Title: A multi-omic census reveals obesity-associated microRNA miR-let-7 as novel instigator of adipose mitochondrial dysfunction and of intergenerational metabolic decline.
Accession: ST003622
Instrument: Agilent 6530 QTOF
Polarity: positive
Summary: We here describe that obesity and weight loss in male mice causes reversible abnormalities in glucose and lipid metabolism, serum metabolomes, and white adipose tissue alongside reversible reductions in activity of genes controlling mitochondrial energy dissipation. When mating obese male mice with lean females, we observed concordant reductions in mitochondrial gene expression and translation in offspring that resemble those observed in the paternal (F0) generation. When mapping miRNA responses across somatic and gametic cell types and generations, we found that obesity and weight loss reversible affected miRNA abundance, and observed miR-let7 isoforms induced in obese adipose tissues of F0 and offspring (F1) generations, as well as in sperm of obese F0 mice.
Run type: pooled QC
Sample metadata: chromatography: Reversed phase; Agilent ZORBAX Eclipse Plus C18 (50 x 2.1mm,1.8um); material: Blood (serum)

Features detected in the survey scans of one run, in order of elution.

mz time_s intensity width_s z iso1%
381.085 90 7.6e2 3 - -
241.155 90 3.5e3 22 - -
233.113 90 3.0e3 3 - -
242.115 90 2.1e3 3 - -
334.546 90 1.5e3 2 - -
711.122 90 1.1e3 4 - -
673.092 90 1.0e3 3 - -
765.039 90 7.7e2 3 - -
219.028 90 7.5e2 3 - -
319.069 91 3.1e3 2 - -
229.976 91 3.0e3 3 - -
339.156 91 2.2e3 3 - -
199.070 91 1.8e3 5 - -
190.028 91 1.2e3 3 - -
186.075 91 1.1e3 7 - -
360.027 91 8.8e2 3 - -
175.023 91 4.0e3 3 - -
348.989 91 2.1e3 3 - -
271.002 91 2.0e3 3 - -
303.058 91 2.0e3 2 - -
426.079 91 1.6e3 2 - -
306.154 91 1.4e3 2 - -
350.987 91 7.2e2 2 - -
260.973 91 3.1e3 3 - -
348.992 91 1.8e3 2 - -
283.091 91 1.6e3 2 - -
91.019 91 1.4e3 4 - -
190.084 91 1.3e3 3 - -
297.041 91 1.1e3 2 - -
348.071 91 1.1e3 5 - -
375.996 91 9.5e2 3 - -
325.037 91 9.2e2 3 - -
397.052 91 7.4e2 3 - -
463.112 91 7.4e2 3 - -
240.097 92 2.0e3 3 - -
111.533 92 1.0e3 3 - -
210.062 92 9.4e2 3 - -
125.529 92 8.6e2 3 - -
104.064 92 8.9e2 1 - -
651.109 92 7.6e2 1 - -
